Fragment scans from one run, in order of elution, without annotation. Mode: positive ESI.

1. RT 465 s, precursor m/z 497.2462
Mass = 105.0670, 115.0536, 116.0555, 117.0698, 128.0678, 129.0666, 131.0477, 133.0638, 191.0841, 205.1026, 206.1027, 217.1022, 219.1171, 220.1227, 225.1196, 229.1013, 230.1073, 244.1116, 245.1127, 246.1144, 247.1129, 248.1161, 249.1183, 253.1959, 256.1073, 257.1154, 494.2791, 495.2962
norm. int. = 9, 16, 13, 100, 13, 13, 23, 12, 9, 9, 10, 25, 89, 14, 11, 87, 8, 22, 18, 11, 83, 22, 9, 10, 10, 14, 89, 49

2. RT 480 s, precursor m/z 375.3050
Mass = 119.0884, 147.9635, 157.1160, 158.1296, 172.1317, 181.1002, 187.1532, 192.1862, 193.1028, 195.1182, 207.1119, 209.1069, 209.1392, 210.1403, 223.1480, 224.1656, 234.1433, 235.1498, 246.1165, 249.1421, 249.1659, 250.1673, 252.1817, 261.1735, 262.1662, 277.1960, 347.1382, 373.2881
norm. int. = 20, 14, 18, 14, 16, 25, 16, 15, 15, 28, 15, 23, 100, 60, 41, 19, 20, 54, 20, 34, 66, 55, 20, 25, 15, 15, 14, 15

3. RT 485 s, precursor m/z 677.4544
Mass = 115.0918, 117.0665, 117.0836, 118.0708, 119.0885, 133.0938, 137.1333, 185.1258, 280.2744, 293.1384, 311.1484, 320.2871, 339.2039, 365.3220, 389.1989, 401.2501, 432.2189, 565.3207, 592.2888, 592.3096, 594.3163, 645.4353, 646.4366, 647.4904, 674.3549, 674.4015, 675.4176, 677.4588
norm. int. = 17, 8, 10, 9, 11, 16, 10, 9, 9, 13, 10, 8, 10, 19, 9, 10, 9, 9, 12, 11, 13, 39, 31, 8, 12, 9, 10, 100

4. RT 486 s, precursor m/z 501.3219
Mass = 95.0865, 107.0452, 117.0674, 119.0778, 127.0301, 132.0763, 136.0458, 163.1113, 171.1178, 182.0867, 187.1470, 189.1226, 201.0945, 216.0887, 223.2192, 242.1553, 256.1365, 270.1810, 271.1347, 272.1364, 273.1998, 284.2379, 385.2983, 409.3531, 418.2915, 466.3510, 499.3335, 501.3169
norm. int. = 7, 9, 7, 4, 4, 3, 6, 6, 4, 3, 5, 3, 3, 4, 4, 5, 4, 3, 8, 5, 4, 5, 4, 3, 3, 6, 12, 100

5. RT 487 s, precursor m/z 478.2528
Mass = 117.0673, 123.1162, 127.0457, 131.0849, 168.0418, 216.0949, 219.1470, 229.1035, 230.0962, 231.1129, 244.1128, 245.1211, 246.1265, 269.0949, 478.2559
norm. int. = 5, 3, 3, 3, 3, 5, 3, 4, 4, 9, 11, 100, 35, 3, 74

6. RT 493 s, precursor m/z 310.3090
Mass = 95.0836, 97.1067, 114.0928, 114.1258, 123.1116, 130.1244, 142.0994, 142.1225, 144.1413, 145.0636, 156.1243, 170.1439, 184.1582, 185.0583, 186.1748, 189.1198, 197.1263, 198.1793, 200.2112, 212.1927, 226.2282, 228.2319, 239.1173, 248.8727, 268.2226, 271.1258, 295.0605, 308.2440
norm. int. = 34, 41, 20, 30, 23, 23, 29, 75, 31, 22, 21, 100, 23, 39, 25, 19, 27, 36, 23, 38, 33, 23, 23, 39, 23, 27, 20, 62

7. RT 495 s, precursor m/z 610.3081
Mass = 117.0694, 121.0642, 129.0724, 143.0879, 223.0640, 244.1117, 245.1183, 258.1229, 266.1386, 266.9847, 281.0541, 285.0075, 355.0731, 356.0713, 360.1767, 364.1633, 365.1746, 383.2115, 481.2283, 494.2533, 496.2768, 507.3646, 508.3674, 547.2696, 548.2735, 607.2859, 608.3004, 610.3111
norm. int. = 29, 13, 5, 4, 6, 29, 5, 5, 6, 4, 6, 11, 13, 7, 7, 7, 4, 5, 6, 18, 5, 9, 8, 12, 9, 27, 26, 100

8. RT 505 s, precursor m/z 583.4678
Mass = 101.0593, 119.0275, 119.0849, 139.0397, 139.0615, 141.0688, 145.0993, 147.1130, 170.0783, 182.0807, 210.1172, 217.1290, 233.1526, 236.1284, 238.1077, 242.1990, 254.1357, 256.1196, 266.1281, 293.2300, 354.9341, 381.2343, 411.3635, 518.2212, 553.3822, 558.0292, 580.2542, 581.3978
norm. int. = 18, 18, 36, 18, 21, 20, 21, 35, 23, 21, 19, 20, 18, 28, 100, 18, 18, 34, 19, 21, 24, 28, 18, 21, 21, 37, 20, 35

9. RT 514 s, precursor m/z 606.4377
Mass = 117.0701, 189.1284, 190.1231, 191.1250, 193.1196, 207.1336, 216.1369, 217.1216, 218.1251, 230.1505, 234.1444, 235.1329, 236.1390, 244.1066, 245.1187, 258.1477, 276.1592, 277.1536, 295.1616, 322.1660, 323.1743, 336.1773, 337.1825, 361.1755, 364.1794, 434.2915, 435.2923, 606.4328
norm. int. = 8, 8, 15, 8, 8, 8, 10, 66, 12, 10, 9, 18, 8, 12, 9, 42, 100, 13, 11, 54, 9, 49, 15, 8, 18, 22, 11, 40

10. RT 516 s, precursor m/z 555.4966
Mass = 95.0622, 123.1239, 125.0234, 135.1119, 145.0841, 145.1034, 148.1168, 157.0888, 167.0898, 167.1463, 170.1549, 173.0991, 178.0539, 195.0739, 205.1992, 221.0410, 239.0618, 247.1395, 253.1980, 261.2246, 269.2037, 333.3168, 334.1637, 453.3327, 470.1427, 521.3407, 537.7449, 553.3777
norm. int. = 50, 39, 40, 36, 40, 36, 38, 47, 41, 35, 45, 42, 36, 45, 37, 100, 47, 39, 39, 42, 46, 36, 35, 39, 38, 36, 37, 42

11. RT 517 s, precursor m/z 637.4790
Mass = 117.0642, 177.0512, 205.1337, 223.1387, 223.1702, 224.1452, 251.1359, 252.1193, 265.1510, 269.1476, 307.1950, 311.1525, 312.1673, 329.1673, 353.2082, 363.2721, 381.2663, 395.2906, 423.2756, 441.2898, 465.3303, 466.3467, 525.3484, 553.4229, 577.4619, 578.4488, 635.4877, 637.4832
norm. int. = 25, 90, 38, 81, 20, 15, 56, 19, 16, 100, 16, 33, 19, 19, 56, 18, 75, 28, 40, 30, 49, 18, 17, 26, 51, 20, 16, 30

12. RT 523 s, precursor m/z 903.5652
Mass = 107.0877, 133.1064, 171.1155, 245.1287, 410.3243, 438.2554, 503.2248, 503.2520, 504.2590, 515.4493, 521.2482, 537.2490, 538.2537, 565.2438, 581.2806, 607.2534, 607.3293, 622.2744, 624.9452, 625.2652, 626.1918, 626.2720, 627.2683, 885.5488, 886.5663, 900.5239, 901.6190, 903.5720
norm. int. = 7, 6, 8, 5, 6, 5, 13, 10, 10, 5, 7, 22, 25, 21, 24, 25, 5, 9, 7, 100, 6, 36, 10, 19, 17, 6, 10, 45

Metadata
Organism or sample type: Trachymyrmex septentrionalis fungus garden
Instrument: maXis
Material: fungus garden
Method: C18 UHPLC, maXis Q-TOF ESI
Extract: DCM:MeOH 2:1
Title: 20180213 NSF FGA metadata MassIVE
Keywords: Fungus-growing Ants, Trachymyrmex septentrionalis
Repository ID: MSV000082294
